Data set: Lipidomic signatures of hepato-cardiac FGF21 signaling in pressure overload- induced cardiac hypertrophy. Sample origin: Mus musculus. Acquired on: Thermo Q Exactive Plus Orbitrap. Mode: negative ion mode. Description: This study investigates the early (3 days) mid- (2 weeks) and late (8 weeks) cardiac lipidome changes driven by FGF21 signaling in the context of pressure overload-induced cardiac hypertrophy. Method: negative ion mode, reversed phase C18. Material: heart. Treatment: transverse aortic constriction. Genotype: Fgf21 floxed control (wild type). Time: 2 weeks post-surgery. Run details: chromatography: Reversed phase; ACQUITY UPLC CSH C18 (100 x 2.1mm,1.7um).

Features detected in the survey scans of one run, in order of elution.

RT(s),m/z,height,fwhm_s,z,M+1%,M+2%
521,803.565,7.3e4,8,-,-,-
521,852.451,1.0e5,8,-,-,-
521,1456.074,8.2e4,7,1,97,-
521,499.021,7.0e4,4,-,-,-
521,421.012,6.8e4,9,-,-,-
522,419.033,1.2e5,46,-,-,-
522,543.047,9.7e4,40,-,-,-
522,419.258,8.0e4,4,-,-,-
522,571.041,7.4e4,8,-,-,-
522,619.042,6.7e4,14,-,-,-
522,239.014,6.5e4,34,-,-,-
523,603.047,7.9e4,36,-,-,-
523,513.019,7.7e4,18,-,-,-
523,693.038,6.7e4,19,-,-,-
523,152.996,1.0e5,5,-,-,-
523,369.000,1.0e5,49,-,-,-
523,509.024,1.0e5,26,-,-,-
523,267.010,8.8e4,5,-,-,-
523,507.028,8.5e4,39,-,-,-
523,262.995,8.3e4,13,-,-,-
523,853.454,7.9e4,4,-,-,-
523,409.031,7.8e4,9,-,-,-
523,320.998,6.7e4,5,-,-,-
524,890.466,1.5e5,9,1,73,-
524,341.004,1.2e5,18,-,-,-
524,569.024,8.7e4,38,-,-,-
524,631.041,8.2e4,24,-,-,-
524,483.046,8.2e4,38,-,-,-
524,653.044,6.6e4,7,-,-,-
525,387.027,1.1e5,20,-,-,-
525,455.015,1.1e5,5,-,-,-
525,423.008,9.0e4,47,-,-,-
525,238.995,8.6e4,35,-,-,-
525,395.015,8.1e4,25,-,-,-
525,549.038,7.7e4,21,-,-,-
525,1483.095,2.2e5,9,1,56,-
525,728.525,1.9e5,6,-,-,-
525,245.004,1.2e5,15,-,-,-
525,437.023,1.1e5,5,-,-,-
525,846.461,7.9e4,8,-,-,-
525,591.028,7.2e4,8,-,-,-
525,348.993,6.9e4,5,-,-,-
525,171.946,6.8e4,12,-,-,-
525,493.050,6.5e4,6,-,-,-
526,782.574,1.3e5,10,-,-,-
526,848.546,8.0e4,16,-,-,-
526,763.539,8.0e4,10,-,-,-
526,399.010,7.9e4,8,-,-,-
526,609.039,7.1e4,26,-,-,-
526,433.049,6.7e4,38,-,-,-
527,718.541,3.1e5,11,1,52,-
527,192.928,1.3e5,34,-,-,-
527,295.001,9.6e4,10,-,-,-
527,860.454,9.0e4,7,1,61,-
527,525.056,8.3e4,9,-,-,-
527,307.002,7.7e4,39,-,-,-
527,335.014,7.4e4,34,-,-,-
527,633.038,6.8e4,27,-,-,-
527,212.997,6.7e4,5,-,-,-
527,836.582,3.6e5,12,1,57,-
527,1482.091,2.2e5,9,-,-,-
527,927.491,2.0e5,10,1,51,-
527,718.525,9.8e4,6,-,-,-
527,429.037,7.9e4,38,-,-,-
528,892.539,1.4e5,12,1,59,-
528,926.493,1.2e5,10,-,-,-
528,846.548,9.2e4,10,-,-,-
528,573.037,7.2e4,31,-,-,-
528,385.012,7.0e4,15,-,-,-
528,595.023,6.8e4,33,-,-,-
529,357.000,9.7e4,15,-,-,-
529,319.003,9.1e4,36,-,-,-
529,223.019,8.3e4,33,-,-,-
529,293.176,8.2e4,39,-,-,-
529,850.598,1.6e5,12,1,65,-
529,896.461,1.4e5,13,-,-,-
529,451.003,9.8e4,19,-,-,-
529,235.000,8.8e4,36,-,-,-
529,639.029,7.9e4,33,-,-,-
529,547.058,6.9e4,30,-,-,-
530,383.016,1.2e5,38,-,-,-
530,219.004,8.6e4,8,-,-,-
530,267.006,7.7e4,33,-,-,-
530,283.001,9.9e4,41,-,-,-
530,451.039,9.7e4,60,-,-,-
530,367.021,7.2e4,36,-,-,-
531,336.993,7.5e4,24,-,-,-
531,661.032,6.7e4,39,-,-,-
532,813.586,6.8e4,14,-,-,-
532,909.459,6.8e4,6,-,-,-
532,233.004,1.5e5,49,-,-,-
532,212.997,1.4e5,6,-,-,-
532,332.999,7.0e4,26,-,-,-
532,816.605,6.8e4,10,-,-,-
533,173.925,1.9e5,23,-,-,-
533,250.995,1.5e5,38,-,-,-
533,204.989,9.1e4,16,-,-,-
533,365.025,8.9e4,36,-,-,-
533,176.997,8.8e4,33,-,-,-
533,341.858,8.2e4,18,-,-,-
533,178.977,7.6e4,26,-,-,-
533,803.565,7.3e4,7,-,-,-
533,244.985,7.2e4,10,-,-,-
533,269.006,7.1e4,16,-,-,-
534,268.986,8.8e4,38,-,-,-
534,289.012,8.3e4,32,-,-,-
534,182.986,7.6e4,16,-,-,-
534,515.052,7.2e4,34,-,-,-
534,377.025,6.9e4,38,-,-,-
534,435.008,6.8e4,31,-,-,-
535,397.031,8.3e4,31,-,-,-
535,209.003,1.2e5,44,-,-,-
535,497.025,9.7e4,26,-,-,-
535,445.012,8.3e4,35,-,-,-
536,273.017,1.3e5,34,-,-,-
536,200.997,1.2e5,46,-,-,-
536,487.021,1.1e5,33,-,-,-
536,262.995,9.1e4,27,-,-,-
536,192.988,9.1e4,40,-,-,-
536,473.005,8.4e4,8,-,-,-
536,511.040,8.1e4,27,-,-,-
536,190.887,7.7e4,37,-,-,-
536,721.069,7.3e4,7,-,-,-
537,923.475,1.5e5,12,1,60,-
537,152.996,1.2e5,12,-,-,-
537,198.941,9.2e4,50,-,-,-
537,401.043,8.0e4,30,-,-,-
537,230.988,8.0e4,16,-,-,-
537,417.017,7.8e4,25,-,-,-
537,629.025,7.7e4,37,-,-,-
537,449.024,7.3e4,40,-,-,-
537,535.022,6.6e4,17,-,-,-
538,793.550,1.7e5,10,-,-,-
538,308.998,9.0e4,19,-,-,-
538,305.023,8.8e4,32,-,-,-
538,195.007,8.1e4,38,-,-,-
538,653.045,7.0e4,19,-,-,-
538,431.033,6.9e4,20,-,-,-
538,777.555,1.7e5,10,-,-,-
538,241.010,1.6e5,36,-,-,-
538,337.030,1.0e5,39,-,-,-
538,265.011,8.9e4,47,-,-,-
538,891.469,8.6e4,9,-,-,-
538,245.003,8.3e4,12,-,-,-
538,339.200,8.2e4,31,-,-,-
538,214.993,8.2e4,38,-,-,-
538,363.010,8.0e4,18,-,-,-
538,164.996,7.6e4,43,-,-,-
538,922.476,7.2e4,7,-,-,-
538,194.923,6.9e4,27,-,-,-
538,657.057,6.5e4,36,-,-,-
539,162.892,1.8e5,48,-,-,-
539,874.471,1.3e5,11,-,-,-
539,187.977,1.1e5,24,-,-,-
539,197.002,1.0e5,49,-,-,-
539,340.860,8.1e4,17,-,-,-
539,621.038,7.6e4,37,-,-,-
539,169.086,7.3e4,21,-,-,-
539,180.991,6.8e4,14,-,-,-
539,954.508,2.1e5,19,-,-,-
539,483.009,9.2e4,22,-,-,-
539,481.030,7.6e4,41,-,-,-
539,505.012,7.2e4,38,-,-,-
540,866.593,1.7e5,13,-,-,-
540,212.997,1.2e5,7,-,-,-
540,593.044,7.9e4,43,-,-,-
540,161.893,7.8e4,32,-,-,-
540,803.829,6.7e4,12,-,-,-
541,745.560,3.3e5,13,-,-,-
541,863.566,2.3e5,22,1,53,-
541,226.994,1.3e5,22,-,-,-
541,875.473,1.2e5,9,-,-,-
541,339.009,9.8e4,29,-,-,-
541,162.998,8.7e4,68,-,-,-
541,313.012,8.3e4,32,-,-,-
541,427.021,7.5e4,40,-,-,-
541,435.027,7.3e4,11,-,-,-
541,173.002,6.7e4,23,-,-,-
541,850.561,3.2e5,21,1,59,-
541,847.442,3.0e5,11,-,-,-
541,1459.094,2.0e5,11,-,-,-
541,872.565,1.8e5,18,-,-,-
541,160.891,1.5e5,24,-,-,-
541,201.940,1.1e5,14,-,-,-
541,200.939,9.3e4,19,-,-,-
541,298.996,8.5e4,26,-,-,-
541,822.570,8.0e4,16,-,-,-
541,301.012,7.2e4,41,-,-,-
541,557.025,7.1e4,26,-,-,-
541,221.004,6.8e4,12,-,-,-
542,952.508,2.4e5,18,-,-,-
542,842.593,1.8e5,12,-,-,-
542,159.978,1.6e5,21,-,-,-
542,846.445,1.5e5,9,-,-,-
542,373.011,1.3e5,35,-,-,-
542,156.894,1.2e5,26,-,-,-
542,333.018,1.2e5,21,-,-,-
542,795.552,9.1e4,24,-,-,-
542,826.562,8.7e4,21,-,-,-
542,206.942,7.4e4,21,-,-,-
